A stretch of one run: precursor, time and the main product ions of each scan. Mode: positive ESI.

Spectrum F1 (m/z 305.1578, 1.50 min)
strong (>30%): 305.158
medium (5-30%): 111.014
weak (<5%): 51.983 54.993 78.049 81.036 138.918 148.970 164.209 196.166 237.099

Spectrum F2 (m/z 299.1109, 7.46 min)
strong (>30%): 299.111
medium (5-30%): 211.058 225.074 271.080
weak (<5%): 51.013 52.961 76.999 83.999 84.082 92.044 114.090 145.042 153.125 212.062 243.820

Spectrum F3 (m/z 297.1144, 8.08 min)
strong (>30%): 297.114
weak (<5%): 128.050 146.061 211.058 271.079

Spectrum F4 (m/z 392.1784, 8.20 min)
strong (>30%): 346.173 392.178
medium (5-30%): 149.024 347.177
weak (<5%): 71.087 278.110

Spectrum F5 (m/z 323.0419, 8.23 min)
strong (>30%): 323.042
medium (5-30%): 279.094 280.097
weak (<5%): 281.100

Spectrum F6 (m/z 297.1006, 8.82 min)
strong (>30%): 211.059 271.079 297.100
medium (5-30%): 92.044 95.087 97.066 123.081 128.014 133.065 150.832 169.121 195.791 225.074 243.150 269.072 270.103 272.119
weak (<5%): 51.001 66.091 79.093 115.008

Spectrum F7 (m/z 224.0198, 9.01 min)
strong (>30%): 111.014 113.010 222.025 224.020
medium (5-30%): 112.018
weak (<5%): 67.043 114.014 187.033 189.029 189.045 190.037

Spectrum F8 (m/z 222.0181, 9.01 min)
strong (>30%): 111.014
medium (5-30%): 112.018 187.033 188.041
weak (<5%): 67.043 113.010 142.986

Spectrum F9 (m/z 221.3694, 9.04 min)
strong (>30%): 111.014
medium (5-30%): 187.033 188.041
weak (<5%): 67.043 112.018 113.010 142.986

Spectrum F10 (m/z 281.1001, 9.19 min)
strong (>30%): 279.094
medium (5-30%): 219.058 220.061 281.100
weak (<5%): 201.047

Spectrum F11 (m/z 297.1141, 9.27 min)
strong (>30%): 297.114
weak (<5%): 57.071 133.065 175.148 193.123 211.058 221.118 225.075 277.180 278.184 295.192

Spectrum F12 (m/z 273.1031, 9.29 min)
strong (>30%): 273.103
weak (<5%): 245.108

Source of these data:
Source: Homo sapiens
Acquired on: Q Exactive
Sample: material: cultured cells
Data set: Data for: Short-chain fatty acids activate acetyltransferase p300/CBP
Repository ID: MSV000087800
